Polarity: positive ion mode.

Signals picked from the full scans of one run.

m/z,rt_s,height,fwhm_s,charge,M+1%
158.966,25,9.0e1,9,1,10
128.024,42,1.5e2,5,-,-
110.004,43,8.0e2,3,-,-
223.982,43,5.5e2,5,-,-
200.969,43,3.9e2,4,-,-
640.840,43,3.8e2,4,-,-
112.010,43,3.3e2,5,-,-
638.842,43,2.9e2,4,-,-
641.834,43,2.8e2,3,-,-
669.791,43,2.8e2,4,-,-
413.861,43,2.5e2,3,-,-
382.912,43,2.4e2,4,-,-
670.792,43,2.2e2,3,-,-
114.993,43,1.7e2,4,1,16
184.960,43,1.7e2,4,1,15
151.037,43,1.5e2,4,-,-
112.973,43,1.4e2,5,-,-
414.866,43,1.4e2,5,-,-
299.891,43,1.2e2,4,-,-
415.860,43,1.2e2,2,-,-
385.900,43,1.1e2,4,-,-
412.903,43,8.2e1,4,-,-
182.960,43,4.4e2,4,-,-
111.013,43,3.7e2,4,-,-
213.911,43,3.4e2,4,-,-
254.936,43,3.2e2,4,-,-
671.789,43,2.6e2,4,1,64
642.830,43,2.3e2,3,-,-
225.984,43,2.3e2,5,1,20
224.987,43,2.2e2,4,-,-
268.942,43,1.8e2,4,-,-
643.815,43,1.5e2,3,-,-
231.921,43,1.5e2,4,-,-
183.962,43,1.5e2,4,-,-
444.811,43,1.2e2,3,-,-
410.900,43,1.1e2,4,-,-
524.871,43,8.6e1,3,-,-
140.964,44,3.2e2,4,-,-
639.838,44,2.8e2,4,-,-
384.911,44,1.7e2,4,-,-
202.972,44,1.6e2,4,-,-
700.746,44,1.1e2,3,-,-
214.915,44,1.1e2,4,-,-
320.853,46,1.0e3,2,-,-
274.866,47,2.6e2,4,-,-
442.774,47,2.2e2,3,-,-
528.723,47,1.4e2,3,-,-
626.654,47,1.3e2,3,-,-
444.770,47,8.7e1,3,-,-
542.697,47,7.1e2,3,-,-
458.745,47,6.8e2,3,-,-
544.695,47,4.2e2,3,-,-
632.611,47,3.1e2,2,-,-
634.608,47,2.3e2,3,-,-
718.559,47,2.3e2,2,-,-
294.836,47,1.4e2,4,-,-
374.792,47,1.3e2,3,-,-
190.911,47,9.7e1,3,-,-
290.834,48,2.5e3,3,-,-
206.878,48,1.6e3,3,-,-
122.926,48,1.0e3,4,-,-
292.837,48,8.6e2,3,-,-
208.882,48,5.2e2,3,-,-
124.927,48,2.0e2,3,-,-
532.673,48,3.3e2,2,-,-
534.675,48,2.8e2,2,-,-
112.901,49,5.6e2,2,-,-
114.899,49,2.4e2,2,-,-
204.868,49,2.8e2,3,-,-
222.985,49,2.3e2,2,-,-
175.118,49,2.2e2,2,-,-
185.032,50,3.8e2,4,-,-
171.017,50,3.3e2,2,-,-
340.791,50,1.3e2,2,-,-
104.106,50,6.0e2,2,-,-
105.115,50,8.9e1,3,-,-
174.894,51,1.6e2,5,-,-
258.103,51,1.0e2,4,-,-
130.050,51,5.0e2,3,-,-
102.061,51,1.4e2,4,-,-
147.078,52,3.3e2,4,-,-
215.015,52,2.3e2,3,-,-
104.075,52,1.5e2,2,-,-
148.061,52,4.7e2,7,-,-
219.023,53,1.8e2,3,-,-
455.090,53,8.5e2,3,1,18
293.054,54,5.2e2,3,-,-
138.055,54,4.5e2,3,-,-
116.071,55,4.9e2,2,-,-
490.151,55,3.1e2,3,-,-
489.162,55,2.6e2,4,-,-
127.043,55,1.6e2,3,-,-
545.102,55,1.1e2,3,-,-
348.053,56,9.9e2,2,-,-
543.097,56,8.2e2,3,-,-
276.108,56,5.5e2,2,-,-
335.049,56,4.3e2,2,-,-
325.098,56,3.5e2,2,-,-
277.104,56,1.9e2,2,-,-
484.093,56,1.8e2,3,1,28
161.092,56,1.4e2,3,-,-
145.052,56,1.2e2,2,-,-
1407.303,56,1.1e2,2,-,-
217.125,56,9.0e1,3,-,-
1066.226,56,8.8e1,2,-,-
133.066,56,8.3e1,4,-,-
381.043,56,3.4e3,3,-,-
382.059,56,1.1e3,4,-,-
383.060,56,9.5e2,4,1,17
723.145,56,5.0e2,3,1,33
365.088,56,4.1e2,5,-,-
503.183,56,1.6e2,2,-,-
643.121,56,1.4e2,4,-,-
332.121,56,1.1e2,3,-,-
738.097,56,9.4e1,4,-,-
263.008,57,4.5e2,9,-,-
613.116,57,1.2e2,3,1,28
859.067,57,9.9e1,6,-,-
133.063,57,8.3e1,4,-,-
277.024,57,1.5e2,8,-,-
229.150,57,8.9e1,3,-,-
460.175,58,2.8e2,4,1,26
516.975,58,1.5e2,6,-,-
859.058,58,9.3e1,7,-,-
118.089,58,3.3e2,4,-,-
623.023,59,1.4e2,3,-,-
242.983,59,5.9e2,4,-,-
280.940,59,1.6e2,4,-,-
263.009,71,1.4e2,6,-,-
118.089,79,2.8e2,3,-,-
348.053,80,9.6e2,3,1,16
484.092,80,2.0e2,3,-,-
277.023,80,9.7e1,6,-,-
364.048,80,9.5e1,3,-,-
161.094,80,8.4e1,2,-,-
185.007,82,1.3e2,5,-,-
133.034,86,1.3e2,5,-,-
150.061,86,1.9e2,7,-,-
242.984,89,3.2e2,4,-,-
169.013,89,2.7e2,4,1,12
449.950,89,1.3e2,4,-,-
113.029,89,9.3e1,3,-,-
125.026,89,9.2e1,4,-,-
227.015,89,8.7e1,4,-,-
437.953,90,3.2e2,5,-,-
393.964,91,4.0e2,4,1,18
437.949,91,3.3e2,4,-,-
438.958,91,2.8e2,4,-,-
129.021,91,2.5e2,4,1,8
139.006,91,2.3e2,5,1,11
440.961,91,1.3e2,3,-,-
408.999,91,1.2e2,4,-,-
230.986,91,8.2e1,2,-,-
337.076,91,2.6e2,3,2,33
111.013,91,8.3e1,5,-,-
130.052,97,8.2e1,4,-,-
123.047,106,2.3e2,13,1,11
643.129,108,2.2e2,3,-,-
322.071,109,3.6e2,4,2,37
330.046,109,1.3e2,3,-,-
514.102,109,8.9e1,4,-,-
332.120,110,2.6e2,2,-,-
147.049,112,1.3e2,6,-,-
182.075,113,7.0e2,3,-,-
165.052,113,5.1e2,6,-,-
613.120,113,4.0e2,3,-,-
307.067,113,3.8e2,4,1,25
136.077,113,3.1e2,5,1,12
346.039,113,1.2e2,3,-,-
484.089,113,1.2e2,4,-,-
183.084,113,1.2e2,4,1,20
101.029,113,1.4e2,5,-,-
307.575,113,1.1e2,3,-,-
132.100,117,5.5e2,5,1,13
348.058,117,3.2e2,4,-,-
348.054,118,2.5e2,3,-,-
136.065,118,3.5e2,4,1,10
269.100,119,4.4e2,3,1,22
132.097,122,6.9e2,2,-,-
133.108,122,1.3e2,4,-,-
284.090,122,1.2e2,3,-,-
152.059,123,1.8e2,3,-,-
346.100,127,1.4e2,4,-,-
229.150,130,1.2e2,6,-,-
261.137,131,1.2e2,3,-,-
158.964,131,8.6e1,15,-,-
203.137,136,9.0e1,4,-,-
189.120,140,8.2e1,5,-,-
217.153,144,9.5e1,4,-,-
158.965,144,8.6e1,14,-,-
247.120,147,1.3e2,3,-,-
167.090,153,3.4e2,3,1,8
121.088,153,2.5e2,3,-,-
131.052,153,1.1e2,4,-,-
384.099,158,1.6e2,3,-,-
203.137,159,8.6e1,3,-,-
281.142,160,1.7e2,3,-,-
220.113,162,4.4e2,3,1,16
404.135,162,1.2e2,3,-,-
308.083,162,9.4e1,4,-,-
